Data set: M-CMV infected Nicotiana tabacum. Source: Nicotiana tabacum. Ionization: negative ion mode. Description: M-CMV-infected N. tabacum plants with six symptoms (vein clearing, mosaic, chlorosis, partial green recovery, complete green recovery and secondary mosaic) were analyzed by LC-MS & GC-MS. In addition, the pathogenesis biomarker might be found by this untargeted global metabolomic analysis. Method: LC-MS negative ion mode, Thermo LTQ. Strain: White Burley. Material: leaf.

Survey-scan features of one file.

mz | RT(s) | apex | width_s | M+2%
541.1 | 356 | 7.6e3 | 3 | -
541.9 | 356 | 4.2e4 | 2 | 9
353.0 | 356 | 3.1e4 | 2 | 8
279.4 | 356 | 1.5e4 | 2 | -
862.3 | 356 | 7.4e3 | 22 | -
886.7 | 357 | 1.2e4 | 2 | -
396.4 | 357 | 1.6e4 | 3 | -
846.9 | 357 | 7.2e3 | 8 | -
887.2 | 357 | 2.5e4 | 24 | -
112.0 | 358 | 4.3e4 | 231 | -
297.3 | 358 | 1.1e4 | 2 | -
599.4 | 358 | 1.7e5 | 2 | 10
598.8 | 358 | 5.4e4 | 2 | -
581.6 | 358 | 1.1e4 | 3 | -
872.9 | 359 | 1.1e4 | 7 | -
673.8 | 359 | 1.0e4 | 2 | -
674.7 | 359 | 9.5e3 | 3 | 19
396.9 | 360 | 4.8e4 | 3 | -
353.1 | 361 | 2.9e4 | 2 | -
279.3 | 361 | 9.7e3 | 2 | -
669.5 | 361 | 1.1e4 | 5 | -
747.4 | 361 | 1.0e4 | 8 | -
383.5 | 361 | 6.9e3 | 3 | 29
816.4 | 362 | 8.2e3 | 4 | -
94.9 | 362 | 8.9e3 | 60 | -
907.4 | 362 | 1.9e4 | 4 | 21
970.7 | 363 | 3.3e4 | 2 | -
393.3 | 364 | 2.2e4 | 2 | -
789.6 | 364 | 1.8e4 | 29 | -
621.8 | 365 | 7.4e3 | 16 | -
886.6 | 365 | 9.3e3 | 12 | -
955.5 | 366 | 1.2e4 | 4 | -
106.2 | 366 | 7.4e3 | 8 | -
254.5 | 366 | 1.8e4 | 4 | -
723.6 | 366 | 7.9e3 | 8 | -
697.6 | 367 | 9.1e3 | 7 | -
695.6 | 367 | 1.5e4 | 6 | -
372.9 | 368 | 1.1e5 | 2 | -
329.1 | 368 | 6.9e4 | 2 | -
721.6 | 368 | 5.1e4 | 6 | -
311.4 | 369 | 4.0e4 | 2 | 4
873.6 | 369 | 3.0e4 | 32 | -
847.6 | 369 | 7.8e3 | 4 | -
620.7 | 370 | 1.6e4 | 17 | -
888.3 | 370 | 1.3e4 | 23 | -
720.9 | 370 | 1.1e4 | 9 | -
805.4 | 370 | 8.2e3 | 8 | -
506.6 | 370 | 7.6e3 | 15 | -
693.6 | 371 | 1.9e4 | 4 | -
280.4 | 372 | 1.7e4 | 2 | -
356.0 | 372 | 8.5e3 | 1 | -
741.6 | 372 | 6.7e4 | 4 | 17
835.7 | 372 | 8.7e3 | 7 | -
872.9 | 373 | 8.1e3 | 5 | -
372.2 | 373 | 3.3e5 | 3 | -
135.0 | 373 | 1.5e5 | 2 | 5
90.9 | 373 | 1.1e5 | 2 | -
923.6 | 373 | 2.3e4 | 7 | -
658.5 | 373 | 2.0e4 | 1 | -
390.3 | 373 | 9.1e3 | 3 | -
372.9 | 374 | 1.6e6 | 2 | 3
329.1 | 374 | 8.9e5 | 2 | -
255.3 | 374 | 4.8e5 | 2 | 2
659.2 | 374 | 1.9e5 | 2 | -
404.5 | 374 | 4.3e4 | 3 | -
371.3 | 374 | 4.3e4 | 2 | -
719.7 | 374 | 1.6e4 | 7 | -
875.7 | 374 | 1.1e4 | 16 | -
327.4 | 374 | 9.3e3 | 3 | -
167.0 | 374 | 8.5e3 | 3 | -
348.5 | 374 | 7.2e3 | 3 | -
889.3 | 374 | 8.9e3 | 7 | -
391.2 | 374 | 8.7e3 | 3 | -
913.4 | 375 | 2.3e4 | 4 | 22
711.5 | 375 | 7.5e3 | 4 | -
815.6 | 375 | 9.5e4 | 3 | 28
228.9 | 376 | 7.0e3 | 11 | -
144.9 | 377 | 4.3e4 | 11 | -
328.3 | 377 | 7.5e3 | 3 | -
92.9 | 384 | 3.6e4 | 30 | -
